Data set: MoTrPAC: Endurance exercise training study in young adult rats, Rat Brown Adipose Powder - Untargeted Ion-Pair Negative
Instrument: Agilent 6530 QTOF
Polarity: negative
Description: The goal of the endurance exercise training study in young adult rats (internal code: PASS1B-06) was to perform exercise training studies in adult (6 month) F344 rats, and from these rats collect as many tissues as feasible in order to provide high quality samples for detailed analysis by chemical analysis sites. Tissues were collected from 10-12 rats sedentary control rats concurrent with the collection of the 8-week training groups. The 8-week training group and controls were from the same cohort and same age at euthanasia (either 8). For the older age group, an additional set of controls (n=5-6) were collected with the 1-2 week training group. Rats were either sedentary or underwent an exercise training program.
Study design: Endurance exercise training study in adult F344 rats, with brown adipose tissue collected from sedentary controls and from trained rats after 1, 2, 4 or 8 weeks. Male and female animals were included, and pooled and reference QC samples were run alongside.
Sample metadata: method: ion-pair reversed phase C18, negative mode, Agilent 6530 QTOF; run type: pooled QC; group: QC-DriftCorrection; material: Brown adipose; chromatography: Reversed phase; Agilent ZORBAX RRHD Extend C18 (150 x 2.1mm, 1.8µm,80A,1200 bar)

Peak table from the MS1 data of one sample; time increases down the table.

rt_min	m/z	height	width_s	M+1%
1.05	1034.930	7.2e3	6	-
1.05	1116.932	7.0e3	6	-
1.05	1020.949	6.5e3	6	-
1.05	676.954	6.0e3	8	-
1.05	765.985	5.7e3	9	-
1.05	602.975	4.4e3	9	-
1.05	1037.930	2.9e3	19	95
1.08	254.975	6.2e3	7	-
1.08	1196.930	4.6e3	9	-
1.10	716.929	7.9e3	6	-
1.10	618.953	6.8e3	7	-
1.10	814.910	6.7e3	6	-
1.10	1187.917	4.9e3	7	-
1.10	1174.883	4.7e3	6	-
1.10	1130.939	4.7e3	8	-
1.10	1180.951	4.3e3	6	-
1.10	1114.929	3.6e3	6	-
1.12	828.879	1.0e4	7	-
1.12	646.895	9.3e3	7	-
1.12	1186.854	9.0e3	6	-
1.12	798.932	8.8e3	6	-
1.12	896.913	7.8e3	6	-
1.12	700.951	7.3e3	8	-
1.12	994.892	7.1e3	6	-
1.12	452.933	6.6e3	7	-
1.12	909.006	6.3e3	6	-
1.12	1016.922	5.7e3	9	-
1.12	1088.985	5.5e3	7	-
1.12	1171.936	4.9e3	6	-
1.12	158.995	4.7e3	6	-
1.12	634.921	4.2e3	8	-
1.12	684.979	4.1e3	7	-
1.12	701.031	3.0e3	6	-
1.13	977.037	9.8e3	6	-
1.13	1155.013	9.8e3	6	44
1.13	1073.010	9.3e3	7	51
1.13	780.079	8.9e3	4	-
1.13	961.059	8.8e3	6	-
1.13	699.069	8.7e3	6	-
1.13	1123.067	8.2e3	6	-
1.13	1059.039	7.6e3	6	-
1.13	862.083	7.5e3	6	-
1.13	1170.990	6.2e3	10	-
1.13	683.095	5.4e3	6	-
1.13	1092.995	3.5e3	7	-
1.18	158.990	3.3e3	4	-
1.20	116.929	4.1e3	4	-
1.20	981.017	3.7e3	5	-
1.22	131.047	8.8e3	4	-
1.22	239.077	7.2e3	4	-
1.22	284.099	2.9e3	4	-
1.22	268.103	2.6e3	4	-
1.23	325.126	7.2e3	5	-
1.23	345.143	4.4e3	3	-
1.23	471.152	3.7e3	3	-
1.25	750.197	6.1e3	3	-
1.25	875.212	5.5e3	3	-
1.25	1000.229	5.3e3	3	-
1.25	918.261	4.9e3	6	-
1.25	971.209	4.6e3	4	-
1.25	1096.222	4.2e3	4	-
1.25	721.178	4.1e3	4	-
1.25	459.140	2.1e3	5	-
1.27	741.145	9.5e3	4	-
1.27	633.135	9.2e3	5	-
1.27	714.107	8.0e3	4	-
1.27	1186.635	7.2e3	3	-
1.27	1125.627	3.7e3	4	-
1.27	339.064	3.2e3	7	-
1.27	521.033	3.0e3	5	-
1.27	1188.633	3.0e3	3	-
1.27	111.948	2.3e3	7	-
1.28	616.130	9.3e3	4	20
1.28	503.047	3.0e3	4	-
1.28	873.228	2.4e3	4	-
1.28	81.955	2.2e3	7	-
1.28	394.105	2.2e3	5	-
1.30	720.163	5.8e3	4	-
1.30	304.071	4.1e3	8	-
1.30	595.149	3.1e3	4	-
1.30	299.103	3.0e3	5	-
1.32	643.249	9.7e3	4	-
1.32	768.259	9.0e3	4	-
1.32	466.124	8.8e3	7	18
1.32	468.137	2.9e3	4	-
1.32	298.115	2.8e3	6	-
1.32	527.089	1.9e3	4	-
1.33	261.133	1.0e4	4	-
1.33	255.078	9.3e3	4	-
1.33	366.109	8.9e3	4	-
1.33	642.231	8.1e3	3	-
1.33	118.052	6.7e3	7	-
1.33	426.131	4.4e3	6	-
1.33	174.089	3.7e3	6	-
1.33	291.045	3.5e3	4	-
1.33	454.138	3.2e3	4	-
1.33	131.082	3.0e3	7	-
1.33	1073.394	2.8e3	4	-
1.33	422.115	2.7e3	4	-
1.33	628.179	2.5e3	5	-
1.33	334.083	2.5e3	5	-
1.33	664.213	2.0e3	4	-
1.33	89.025	2.0e3	7	-
1.35	333.179	6.2e3	4	-
1.35	714.278	5.3e3	4	-
1.35	396.121	5.1e3	4	-
1.35	277.060	4.8e3	5	-
1.35	1045.011	4.2e3	5	-
1.35	472.179	3.4e3	4	-
1.35	157.038	3.2e3	4	-
1.35	408.133	2.6e3	4	-
1.35	267.105	2.1e3	4	-
1.37	283.114	5.8e3	5	-
1.37	114.057	3.7e3	5	-
1.37	189.089	2.3e3	5	-
1.37	341.111	2.1e3	3	-
1.38	542.217	5.6e3	3	-
1.38	271.105	4.9e3	5	-
1.38	98.007	4.7e3	4	-
1.38	139.985	3.7e3	6	-
1.38	347.112	2.1e3	6	-
1.38	346.015	2.0e3	6	-
1.40	313.128	6.0e3	4	-
1.40	307.073	4.5e3	4	-
1.40	303.131	3.3e3	5	-
1.40	637.212	2.6e3	7	-
1.42	299.138	8.3e3	7	-
1.42	552.167	7.0e3	4	-
1.42	168.043	6.5e3	15	-
1.42	693.185	4.5e3	4	-
1.42	214.181	3.2e3	8	-
1.42	103.041	2.9e3	5	-
1.42	448.092	2.9e3	5	-
1.42	579.193	2.2e3	4	-
1.42	736.182	2.1e3	4	-
1.43	464.097	8.2e3	15	-
1.43	121.088	4.7e3	7	-
1.43	314.028	4.3e3	13	-
1.43	647.164	3.7e3	6	37
1.43	99.009	3.7e3	8	-
1.43	627.097	3.6e3	15	-
1.43	383.098	3.5e3	4	-
1.43	142.999	3.4e3	11	-
1.43	611.142	3.3e3	9	27
1.43	406.149	3.2e3	6	-
1.43	506.144	3.1e3	5	-
1.43	129.020	2.6e3	10	-
1.43	267.110	2.4e3	6	-
1.43	408.147	2.3e3	4	-
1.43	346.057	2.3e3	17	-
1.43	758.166	2.0e3	5	-
1.43	286.061	1.9e3	16	-
1.45	173.010	6.6e3	9	-
1.45	59.015	6.5e3	15	-
1.45	349.092	4.2e3	7	-
1.45	239.115	3.0e3	17	-
1.45	418.134	2.9e3	8	-
1.45	318.987	2.9e3	9	-
1.45	431.094	2.4e3	9	-
1.45	287.008	2.2e3	23	-
1.45	649.079	2.1e3	16	-
1.45	388.177	2.0e3	5	-
1.45	488.150	2.0e3	7	-
1.45	284.091	1.9e3	4	-
1.47	296.135	3.9e3	9	-
1.47	331.119	3.6e3	8	-
1.47	112.988	3.5e3	10	-
1.47	412.119	3.5e3	8	-
1.47	226.084	3.1e3	6	-
1.47	361.077	3.0e3	8	38
1.47	413.124	2.8e3	7	-
1.47	343.163	2.6e3	5	-
1.47	111.009	2.1e3	7	-
1.47	377.046	2.1e3	5	-
1.47	295.047	2.0e3	10	-
1.47	434.104	1.9e3	7	-
1.48	279.073	9.0e3	10	17
1.48	274.061	5.5e3	9	-
1.48	355.059	3.4e3	7	-
1.48	442.075	2.0e3	10	-
1.50	456.039	1.9e3	7	-
1.52	198.075	5.7e3	10	-
1.52	374.037	2.1e3	10	-
1.52	437.061	2.0e3	6	-
1.52	232.012	2.0e3	12	-
1.53	292.033	3.0e3	11	-
1.53	356.064	2.9e3	9	-
1.53	117.929	2.9e3	7	-
1.53	377.042	2.1e3	5	-
1.57	810.161	2.2e3	13	-
1.58	1062.019	5.7e3	3	-
1.58	1045.012	4.8e3	3	-
1.58	768.115	3.0e3	15	-
1.58	318.985	2.7e3	14	-
1.58	909.134	2.2e3	8	-
1.60	605.116	5.7e3	9	19
1.60	222.015	4.2e3	15	-
1.60	486.078	2.9e3	16	-
1.60	643.068	2.4e3	9	-
1.60	806.067	2.1e3	15	-
